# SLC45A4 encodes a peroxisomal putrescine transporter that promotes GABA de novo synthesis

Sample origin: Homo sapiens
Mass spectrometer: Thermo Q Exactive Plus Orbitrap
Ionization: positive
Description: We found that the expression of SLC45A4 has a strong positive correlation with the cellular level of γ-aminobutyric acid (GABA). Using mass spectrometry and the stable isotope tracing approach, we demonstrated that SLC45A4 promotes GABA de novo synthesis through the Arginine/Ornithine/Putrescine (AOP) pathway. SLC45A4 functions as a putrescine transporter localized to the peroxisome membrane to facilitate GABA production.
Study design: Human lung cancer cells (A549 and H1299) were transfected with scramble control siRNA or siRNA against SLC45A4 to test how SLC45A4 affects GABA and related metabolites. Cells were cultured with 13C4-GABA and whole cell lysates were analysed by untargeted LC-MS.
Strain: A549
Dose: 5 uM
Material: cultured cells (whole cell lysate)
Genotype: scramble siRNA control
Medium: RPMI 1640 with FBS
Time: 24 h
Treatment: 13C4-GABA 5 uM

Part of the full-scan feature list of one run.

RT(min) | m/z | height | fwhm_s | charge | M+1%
2.09 | 509.306 | 6.5e4 | 3 | - | -
2.09 | 279.101 | 5.9e4 | 136 | - | -
2.09 | 165.102 | 5.0e4 | 4 | - | -
2.10 | 230.247 | 1.9e5 | 5 | - | -
2.10 | 531.290 | 1.4e5 | 4 | - | -
2.10 | 640.678 | 1.0e5 | 5 | - | -
2.10 | 309.126 | 9.8e4 | 5 | - | -
2.10 | 158.190 | 9.8e4 | 4 | - | -
2.10 | 480.344 | 9.6e4 | 4 | - | -
2.10 | 714.541 | 9.1e4 | 4 | - | -
2.10 | 780.587 | 8.5e4 | 4 | - | -
2.10 | 466.328 | 8.2e4 | 4 | - | -
2.10 | 494.360 | 8.2e4 | 4 | - | -
2.10 | 830.565 | 7.1e4 | 6 | - | -
2.10 | 302.305 | 7.0e4 | 4 | - | -
2.10 | 301.292 | 6.6e4 | 3 | - | -
2.10 | 128.107 | 5.7e4 | 15 | - | -
2.10 | 228.232 | 2.7e5 | 20 | - | -
2.10 | 152.107 | 2.7e5 | 5 | - | -
2.10 | 742.535 | 2.7e5 | 5 | 1 | 51
2.10 | 312.362 | 2.5e5 | 4 | - | -
2.10 | 335.105 | 2.3e5 | 4 | - | -
2.10 | 284.330 | 2.0e5 | 4 | - | -
2.10 | 156.138 | 1.7e5 | 8 | - | -
2.10 | 438.297 | 1.5e5 | 4 | - | -
2.10 | 798.597 | 1.5e5 | 4 | - | -
2.10 | 186.221 | 1.4e5 | 4 | - | -
2.10 | 728.556 | 1.3e5 | 4 | - | -
2.10 | 144.174 | 1.1e5 | 4 | - | -
2.10 | 740.555 | 8.9e4 | 5 | - | -
2.10 | 887.561 | 8.8e4 | 4 | - | -
2.10 | 860.614 | 7.1e4 | 4 | - | -
2.10 | 822.633 | 7.0e4 | 3 | - | -
2.10 | 572.334 | 7.0e4 | 3 | - | -
2.10 | 436.354 | 6.5e4 | 3 | - | -
2.10 | 208.216 | 6.3e4 | 3 | - | -
2.10 | 186.185 | 5.2e4 | 8 | - | -
2.11 | 524.334 | 2.6e5 | 4 | 1 | 31
2.11 | 717.689 | 2.6e5 | 4 | 1 | 20
2.11 | 796.581 | 2.1e5 | 4 | - | -
2.11 | 508.303 | 2.1e5 | 4 | - | -
2.11 | 300.201 | 1.5e5 | 5 | - | -
2.11 | 650.438 | 1.4e5 | 4 | - | -
2.11 | 792.551 | 1.3e5 | 5 | 1 | 59
2.11 | 764.521 | 1.3e5 | 5 | - | -
2.11 | 738.540 | 1.2e5 | 5 | - | -
2.11 | 508.375 | 1.2e5 | 3 | - | -
2.11 | 494.323 | 1.1e5 | 4 | - | -
2.11 | 880.588 | 1.0e5 | 4 | - | -
2.11 | 184.073 | 9.7e4 | 4 | - | -
2.11 | 820.616 | 9.6e4 | 4 | - | -
2.11 | 454.292 | 9.4e4 | 3 | - | -
2.11 | 352.132 | 9.1e4 | 3 | - | -
2.11 | 693.121 | 8.8e4 | 3 | 2 | 103
2.11 | 554.287 | 7.7e4 | 4 | - | -
2.11 | 878.570 | 7.6e4 | 2 | - | -
2.11 | 256.299 | 7.4e4 | 3 | - | -
2.11 | 318.300 | 5.8e4 | 2 | - | -
2.11 | 272.200 | 5.3e4 | 4 | - | -
2.11 | 890.659 | 5.1e4 | 3 | - | -
2.11 | 796.618 | 3.0e5 | 4 | 1 | 46
2.11 | 639.675 | 2.8e5 | 5 | - | -
2.11 | 345.327 | 2.6e5 | 3 | 2 | 54
2.11 | 692.521 | 2.5e5 | 4 | 1 | 46
2.11 | 212.149 | 2.5e5 | 7 | - | -
2.11 | 690.505 | 2.4e5 | 4 | 1 | 38
2.11 | 627.533 | 2.3e5 | 4 | 1 | 53
2.11 | 838.629 | 2.2e5 | 4 | 1 | 45
2.11 | 335.346 | 2.0e5 | 4 | - | -
2.11 | 800.613 | 2.0e5 | 5 | 1 | 72
2.11 | 482.360 | 2.0e5 | 4 | - | -
2.11 | 794.566 | 1.8e5 | 4 | 1 | 63
2.11 | 700.526 | 1.7e5 | 5 | 1 | 46
2.11 | 722.510 | 1.6e5 | 4 | 1 | 41
2.11 | 550.349 | 1.6e5 | 4 | 1 | 28
2.11 | 804.550 | 1.6e5 | 6 | - | -
2.11 | 702.538 | 1.4e5 | 5 | - | -
2.11 | 387.394 | 1.3e5 | 5 | - | -
2.11 | 862.630 | 1.3e5 | 4 | - | -
2.11 | 738.505 | 1.3e5 | 4 | - | -
2.11 | 814.554 | 1.2e5 | 3 | - | -
2.11 | 836.544 | 1.1e5 | 5 | - | -
2.11 | 776.553 | 1.1e5 | 5 | 1 | 71
2.11 | 707.136 | 1.1e5 | 4 | 2 | 102
2.11 | 434.338 | 1.0e5 | 4 | - | -
2.11 | 343.295 | 1.0e5 | 5 | - | -
2.11 | 480.308 | 9.5e4 | 4 | - | -
2.11 | 334.338 | 9.3e4 | 5 | - | -
2.11 | 214.253 | 8.5e4 | 4 | - | -
2.11 | 398.761 | 7.0e4 | 7 | - | -
2.11 | 157.097 | 7.0e4 | 4 | - | -
2.11 | 86.060 | 6.1e4 | 92 | - | -
2.11 | 432.280 | 6.1e4 | 4 | - | -
2.11 | 865.648 | 5.2e4 | 3 | - | -
2.12 | 728.519 | 3.0e5 | 6 | 1 | 48
2.12 | 812.542 | 2.9e5 | 5 | 1 | 39
2.12 | 300.289 | 2.9e5 | 5 | - | -
2.12 | 415.425 | 2.2e5 | 5 | 1 | 43
2.12 | 729.589 | 1.9e5 | 4 | - | -
2.12 | 401.409 | 1.8e5 | 4 | - | -
2.12 | 785.647 | 1.5e5 | 4 | - | -
2.12 | 244.263 | 1.5e5 | 4 | - | -
2.12 | 391.777 | 1.3e5 | 5 | - | -
2.12 | 482.324 | 1.2e5 | 5 | - | -
2.12 | 838.556 | 1.1e5 | 5 | - | -
2.12 | 674.509 | 1.1e5 | 4 | 1 | 50
2.12 | 717.589 | 1.1e5 | 4 | - | -
2.12 | 876.558 | 1.1e5 | 5 | 1 | 68
2.12 | 344.227 | 1.1e5 | 4 | - | -
2.12 | 160.042 | 1.0e5 | 4 | - | -
2.12 | 412.777 | 9.3e4 | 6 | - | -
2.12 | 468.308 | 9.1e4 | 3 | - | -
2.12 | 778.536 | 8.6e4 | 4 | - | -
2.12 | 752.519 | 8.3e4 | 5 | - | -
2.12 | 237.196 | 7.5e4 | 5 | - | -
2.12 | 222.232 | 7.2e4 | 5 | - | -
2.12 | 206.146 | 7.0e4 | 244 | - | -
2.12 | 852.557 | 6.4e4 | 4 | - | -
2.12 | 676.489 | 6.3e4 | 3 | - | -
2.12 | 818.601 | 6.2e4 | 4 | - | -
2.12 | 371.264 | 6.1e4 | 6 | - | -
2.12 | 767.575 | 2.6e5 | 5 | - | -
2.12 | 690.541 | 2.3e5 | 5 | - | -
2.12 | 399.769 | 2.3e5 | 7 | - | -
2.12 | 731.605 | 2.1e5 | 4 | - | -
2.12 | 702.504 | 1.2e5 | 4 | - | -
2.12 | 797.585 | 1.1e5 | 5 | - | -
2.12 | 799.601 | 1.0e5 | 3 | - | -
2.12 | 388.253 | 9.1e4 | 5 | - | -
2.12 | 625.518 | 9.0e4 | 4 | - | -
2.12 | 776.607 | 7.6e4 | 4 | - | -
2.12 | 526.313 | 7.4e4 | 5 | - | -
2.12 | 430.388 | 6.6e4 | 2 | - | -
2.12 | 258.279 | 6.5e4 | 4 | - | -
2.12 | 726.502 | 6.5e4 | 5 | - | -
2.12 | 284.206 | 5.5e4 | 7 | - | -
2.12 | 124.076 | 5.4e4 | 2 | - | -
2.12 | 858.549 | 4.9e4 | 4 | - | -
2.13 | 818.636 | 2.9e5 | 7 | 1 | 50
2.13 | 741.524 | 2.1e5 | 5 | - | -
2.13 | 790.559 | 2.0e5 | 6 | 1 | 51
2.13 | 749.584 | 1.2e5 | 5 | - | -
2.13 | 864.644 | 1.0e5 | 4 | - | -
2.13 | 840.572 | 7.4e4 | 3 | - | -
2.13 | 690.564 | 1.3e5 | 4 | - | -
2.13 | 837.545 | 8.0e4 | 3 | - | -
2.14 | 725.556 | 2.3e5 | 6 | - | -
2.14 | 385.753 | 1.2e5 | 8 | - | -
2.14 | 400.270 | 1.1e5 | 7 | - | -
2.14 | 791.611 | 7.7e4 | 6 | - | -
2.14 | 845.655 | 4.6e4 | 5 | - | -
2.14 | 155.154 | 5.1e4 | 3 | - | -
2.15 | 244.190 | 1.8e5 | 9 | - | -
2.15 | 299.109 | 7.3e4 | 61 | - | -
2.15 | 798.537 | 5.5e4 | 2 | - | -
2.15 | 167.964 | 4.3e4 | 58 | - | -
2.15 | 223.058 | 1.1e5 | 64 | - | -
2.15 | 174.149 | 1.0e5 | 62 | - | -
2.15 | 183.061 | 9.8e4 | 65 | - | -
2.15 | 844.650 | 9.3e4 | 7 | - | -
2.15 | 202.038 | 5.7e4 | 7 | - | -
2.15 | 380.163 | 5.0e4 | 2 | - | -
2.16 | 218.015 | 2.5e5 | 7 | - | -
2.16 | 80.021 | 2.3e5 | 8 | - | -
2.16 | 120.048 | 1.1e5 | 7 | - | -
2.16 | 176.989 | 7.2e4 | 4 | - | -
2.16 | 726.559 | 6.9e4 | 3 | - | -
2.16 | 114.128 | 6.6e4 | 61 | - | -
2.17 | 289.248 | 7.8e4 | 4 | - | -
2.18 | 239.175 | 8.7e4 | 6 | - | -
2.18 | 175.090 | 5.8e4 | 262 | - | -
2.18 | 72.081 | 4.6e4 | 59 | - | -
2.19 | 166.667 | 2.7e5 | 60 | - | -
2.19 | 302.243 | 4.9e4 | 6 | - | -
2.19 | 189.018 | 4.5e4 | 59 | - | -
2.19 | 478.323 | 3.9e4 | 3 | - | -
2.19 | 211.012 | 9.2e4 | 15 | - | -
2.19 | 158.096 | 4.8e4 | 172 | - | -
2.20 | 173.078 | 2.1e5 | 62 | - | -
2.20 | 431.383 | 1.2e5 | 60 | - | -
2.20 | 149.013 | 5.4e4 | 33 | - | -
2.20 | 239.665 | 4.2e4 | 56 | - | -
2.20 | 229.235 | 3.1e4 | 2 | - | -
2.20 | 146.019 | 5.2e4 | 22 | - | -
2.20 | 241.972 | 3.4e4 | 9 | - | -
2.21 | 203.223 | 1.8e5 | 17 | - | -
2.21 | 102.034 | 4.4e4 | 51 | - | -
2.22 | 200.034 | 3.5e4 | 2 | - | -
2.22 | 105.043 | 3.7e4 | 29 | - | -
2.22 | 84.064 | 3.2e4 | 5 | - | -
2.23 | 115.117 | 6.1e4 | 22 | - | -
2.23 | 419.274 | 1.7e5 | 59 | - | -
2.23 | 125.107 | 8.5e4 | 8 | - | -
2.23 | 112.979 | 5.2e4 | 61 | - | -
2.23 | 144.138 | 3.6e4 | 6 | - | -
2.24 | 239.088 | 4.2e4 | 52 | - | -
2.24 | 130.086 | 8.4e4 | 21 | - | -
2.24 | 158.165 | 5.8e4 | 57 | - | -
2.24 | 159.970 | 5.4e4 | 61 | - | -
2.25 | 364.016 | 5.8e4 | 56 | - | -
2.25 | 202.000 | 4.8e4 | 59 | - | -
2.26 | 206.027 | 2.2e5 | 59 | - | -
2.26 | 239.977 | 7.1e4 | 45 | - | -
2.26 | 263.984 | 5.1e4 | 29 | - | -
2.26 | 240.975 | 4.1e4 | 52 | - | -
2.26 | 301.140 | 3.3e4 | 5 | - | -
2.26 | 265.176 | 3.3e4 | 2 | - | -
2.26 | 128.953 | 1.5e5 | 26 | - | -
2.26 | 187.191 | 7.1e4 | 19 | - | -
2.26 | 101.108 | 5.6e4 | 29 | - | -
2.26 | 266.174 | 3.9e4 | 198 | - | -
2.27 | 196.154 | 2.1e5 | 60 | - | -
2.27 | 112.112 | 4.9e4 | 59 | - | -
2.27 | 208.024 | 4.6e4 | 41 | - | -
2.27 | 186.112 | 3.1e4 | 11 | - | -
2.27 | 129.094 | 1.5e5 | 7 | - | -
2.27 | 344.984 | 9.4e4 | 22 | - | -
2.27 | 200.034 | 4.3e4 | 2 | - | -
2.28 | 188.175 | 8.4e4 | 42 | - | -
2.28 | 129.139 | 6.1e4 | 27 | - | -
2.28 | 408.308 | 5.5e4 | 51 | - | -
2.28 | 141.998 | 4.2e4 | 60 | - | -
2.28 | 120.056 | 3.7e4 | 222 | - | -
2.28 | 339.970 | 3.5e4 | 30 | - | -
2.28 | 146.081 | 3.1e4 | 6 | - | -
2.29 | 388.211 | 1.8e5 | 60 | 1 | 26
2.29 | 198.989 | 1.6e5 | 58 | - | -
2.29 | 223.008 | 1.2e5 | 59 | - | -
2.30 | 147.168 | 7.7e4 | 30 | - | -
2.30 | 165.001 | 3.9e4 | 55 | - | -
2.30 | 240.999 | 3.2e4 | 40 | - | -
2.31 | 230.175 | 3.4e4 | 14 | - | -
2.31 | 133.101 | 3.1e4 | 4 | - | -
2.32 | 217.106 | 9.0e4 | 6 | - | -
2.32 | 302.973 | 4.9e4 | 38 | - | -
2.33 | 356.989 | 3.2e4 | 5 | - | -
2.33 | 201.026 | 1.4e5 | 62 | - | -
2.33 | 365.135 | 6.5e4 | 61 | - | -
2.33 | 260.044 | 4.9e4 | 58 | - | -
2.34 | 247.003 | 1.5e5 | 56 | - | -
2.34 | 225.997 | 4.8e4 | 56 | - | -
2.34 | 134.081 | 3.5e4 | 19 | - | -
2.35 | 379.993 | 1.3e5 | 57 | - | -
2.35 | 247.166 | 1.6e5 | 99 | - | -
2.35 | 444.379 | 1.3e5 | 59 | 1 | 31
2.35 | 175.001 | 1.1e5 | 61 | - | -
2.35 | 181.982 | 4.9e4 | 37 | - | -
2.35 | 329.243 | 4.6e4 | 58 | - | -
2.36 | 107.967 | 1.1e5 | 55 | - | -
2.36 | 436.341 | 8.9e4 | 59 | - | -
2.36 | 404.992 | 4.8e4 | 43 | - | -
2.36 | 420.278 | 4.2e4 | 57 | - | -
2.37 | 89.108 | 4.5e4 | 56 | - | -
2.37 | 273.253 | 4.4e4 | 58 | - | -
2.37 | 578.904 | 4.1e4 | 47 | - | -
2.38 | 554.904 | 1.8e5 | 52 | 1 | 20
2.38 | 158.996 | 1.0e5 | 62 | - | -
2.38 | 571.931 | 9.8e4 | 49 | - | -
2.38 | 537.878 | 7.4e4 | 56 | - | -
2.38 | 167.055 | 5.0e4 | 59 | - | -
2.38 | 278.955 | 4.2e4 | 53 | - | -
2.39 | 97.076 | 1.5e5 | 9 | - | -
2.39 | 214.987 | 5.6e4 | 56 | - | -
2.39 | 204.016 | 5.2e4 | 61 | - | -
2.40 | 142.122 | 3.3e4 | 62 | - | -
2.41 | 420.970 | 1.1e5 | 42 | - | -
2.41 | 158.972 | 4.7e4 | 60 | - | -
2.41 | 423.944 | 3.7e4 | 40 | - | -
2.42 | 341.941 | 4.7e4 | 53 | - | -
2.42 | 286.248 | 3.3e4 | 52 | - | -
2.42 | 496.956 | 6.1e4 | 53 | - | -
2.43 | 202.180 | 1.5e5 | 13 | - | -
2.43 | 146.067 | 4.2e4 | 7 | - | -
2.45 | 265.955 | 1.3e5 | 53 | - | -
2.45 | 233.078 | 6.8e4 | 58 | - | -
2.45 | 336.310 | 5.1e4 | 62 | - | -
2.46 | 157.083 | 5.3e4 | 57 | - | -
2.47 | 296.242 | 4.2e4 | 58 | - | -
2.47 | 171.084 | 3.9e4 | 6 | - | -
2.47 | 183.032 | 6.5e4 | 62 | - | -
2.48 | 337.104 | 6.7e4 | 59 | - | -
2.51 | 177.007 | 4.8e4 | 58 | - | -
2.51 | 101.116 | 3.3e4 | 54 | - | -
2.51 | 455.979 | 4.6e4 | 54 | - | -
2.51 | 159.015 | 4.0e4 | 59 | - | -
2.52 | 552.909 | 3.3e4 | 43 | - | -
2.53 | 184.056 | 3.3e4 | 16 | - | -
2.55 | 200.033 | 1.1e5 | 19 | - | -
2.55 | 296.956 | 4.1e4 | 54 | - | -
2.55 | 159.007 | 3.2e4 | 6 | - | -
2.58 | 100.087 | 4.3e4 | 61 | - | -
2.58 | 315.963 | 3.6e4 | 53 | - | -
2.58 | 178.035 | 3.4e4 | 224 | - | -
2.58 | 126.022 | 3.6e4 | 59 | - | -
2.59 | 278.131 | 5.0e4 | 135 | - | -
2.59 | 256.964 | 7.7e4 | 58 | - | -
2.60 | 339.017 | 2.4e5 | 62 | - | -
2.60 | 320.895 | 3.3e4 | 48 | - | -
2.60 | 229.068 | 3.3e4 | 57 | - | -
2.61 | 382.968 | 5.7e4 | 53 | - | -
2.61 | 162.907 | 4.4e4 | 56 | - | -
2.61 | 125.025 | 3.3e4 | 55 | - | -
2.63 | 237.978 | 3.1e4 | 52 | - | -
2.67 | 185.080 | 3.2e4 | 53 | - | -
2.69 | 218.033 | 2.0e5 | 66 | - | -
2.69 | 260.185 | 3.3e4 | 11 | - | -
2.69 | 340.996 | 8.0e4 | 55 | - | -
2.70 | 137.059 | 3.1e4 | 7 | - | -
2.72 | 168.065 | 1.8e5 | 10 | - | -
2.72 | 224.979 | 1.7e5 | 54 | - | -
2.72 | 207.992 | 4.7e4 | 58 | - | -
2.72 | 297.006 | 9.2e4 | 56 | - | -
2.72 | 254.996 | 4.3e4 | 51 | - | -
2.73 | 213.970 | 5.1e4 | 53 | - | -
2.74 | 282.932 | 5.2e4 | 48 | - | -
2.74 | 258.169 | 3.8e4 | 233 | - | -
2.74 | 197.992 | 3.5e4 | 45 | - | -
2.74 | 142.976 | 3.5e4 | 50 | - | -
2.75 | 150.055 | 5.0e4 | 11 | - | -
2.75 | 215.157 | 3.2e4 | 28 | - | -
2.75 | 356.990 | 3.1e4 | 39 | - | -
2.76 | 262.165 | 3.5e4 | 55 | - | -
2.76 | 287.220 | 3.3e4 | 221 | - | -
2.77 | 312.362 | 3.1e4 | 5 | - | -
2.78 | 124.024 | 2.2e5 | 65 | - | -
2.78 | 132.089 | 3.2e4 | 77 | - | -
2.79 | 279.919 | 7.2e4 | 50 | - | -
2.80 | 186.043 | 3.9e4 | 57 | - | -
2.80 | 366.962 | 3.6e4 | 12 | - | -
2.81 | 324.201 | 3.1e4 | 62 | - | -
2.82 | 367.237 | 3.9e4 | 195 | - | -
2.82 | 440.002 | 3.2e4 | 47 | - | -
2.83 | 132.987 | 3.2e4 | 10 | - | -
2.83 | 337.983 | 3.1e4 | 34 | - | -
2.84 | 249.999 | 6.9e4 | 13 | - | -
2.84 | 266.196 | 3.1e4 | 3 | - | -
2.86 | 139.018 | 6.4e4 | 61 | - | -
2.88 | 268.103 | 7.6e4 | 8 | - | -
2.88 | 97.992 | 4.9e4 | 61 | - | -
2.88 | 158.117 | 3.1e4 | 30 | - | -
2.91 | 280.953 | 9.5e4 | 57 | - | -
2.94 | 279.969 | 3.3e4 | 41 | - | -
2.95 | 137.046 | 1.9e5 | 7 | - | -
2.95 | 225.029 | 1.9e5 | 56 | - | -
2.95 | 193.002 | 3.2e4 | 59 | - | -
2.99 | 239.018 | 8.5e4 | 52 | - | -
2.99 | 168.052 | 4.0e4 | 58 | - | -
3.00 | 240.002 | 4.3e4 | 50 | - | -
3.00 | 322.005 | 3.3e4 | 52 | - | -
3.00 | 116.107 | 1.4e5 | 11 | - | -
3.00 | 227.069 | 3.7e4 | 59 | - | -
3.01 | 176.996 | 4.9e4 | 59 | - | -
3.02 | 225.072 | 1.9e5 | 60 | - | -
3.04 | 142.035 | 1.1e5 | 62 | - | -
3.04 | 281.029 | 9.2e4 | 52 | - | -
3.05 | 121.040 | 1.7e5 | 11 | - | -
3.05 | 322.989 | 7.2e4 | 55 | - | -
3.05 | 116.986 | 3.8e4 | 58 | - | -
3.05 | 299.970 | 1.1e5 | 53 | - | -
3.05 | 209.052 | 3.1e4 | 27 | - | -
3.06 | 184.045 | 2.2e5 | 60 | - | -
3.06 | 323.039 | 1.1e5 | 63 | 1 | 22
3.06 | 282.013 | 8.1e4 | 59 | - | -
3.06 | 238.943 | 5.3e4 | 42 | - | -
3.07 | 255.980 | 1.3e5 | 54 | - | -
3.07 | 341.991 | 4.4e4 | 50 | - | -
3.07 | 325.019 | 3.6e4 | 47 | - | -
3.07 | 98.072 | 4.1e4 | 128 | - | -
3.08 | 202.056 | 5.8e4 | 63 | - | -
3.08 | 168.025 | 3.9e4 | 47 | - | -
3.08 | 186.148 | 3.1e4 | 17 | - | -
3.09 | 172.094 | 4.6e4 | 5 | - | -
3.10 | 238.937 | 5.4e4 | 3 | - | -
3.10 | 355.949 | 3.9e4 | 2 | - | -
3.11 | 256.984 | 5.0e4 | 3 | - | -
3.11 | 314.923 | 3.6e4 | 2 | - | -
3.12 | 272.962 | 3.6e4 | 1 | - | -
3.12 | 197.960 | 2.2e5 | 5 | - | -
3.12 | 298.995 | 1.0e5 | 4 | - | -
3.12 | 199.957 | 6.8e4 | 5 | - | -
3.12 | 297.935 | 5.5e4 | 5 | - | -
3.12 | 156.934 | 3.6e4 | 4 | - | -
3.12 | 333.901 | 3.5e4 | 3 | - | -
3.12 | 300.992 | 3.3e4 | 3 | - | -
3.13 | 238.987 | 5.1e4 | 5 | - | -
3.13 | 190.848 | 5.0e4 | 4 | - | -
3.13 | 192.845 | 4.8e4 | 3 | - | -
3.13 | 331.905 | 4.7e4 | 3 | - | -
3.13 | 214.942 | 2.5e5 | 5 | - | -
3.13 | 80.948 | 1.2e5 | 6 | - | -
3.13 | 231.874 | 9.3e4 | 4 | - | -
3.13 | 316.970 | 6.6e4 | 4 | - | -
3.13 | 309.857 | 4.1e4 | 3 | - | -
3.13 | 235.868 | 3.6e4 | 3 | - | -
3.13 | 256.909 | 3.1e4 | 4 | - | -
3.14 | 173.916 | 2.3e5 | 4 | - | -
3.14 | 226.180 | 2.0e5 | 66 | 1 | 14
3.14 | 314.972 | 2.0e5 | 4 | - | -
3.14 | 175.913 | 1.7e5 | 4 | - | -
3.14 | 216.939 | 1.6e5 | 5 | - | -
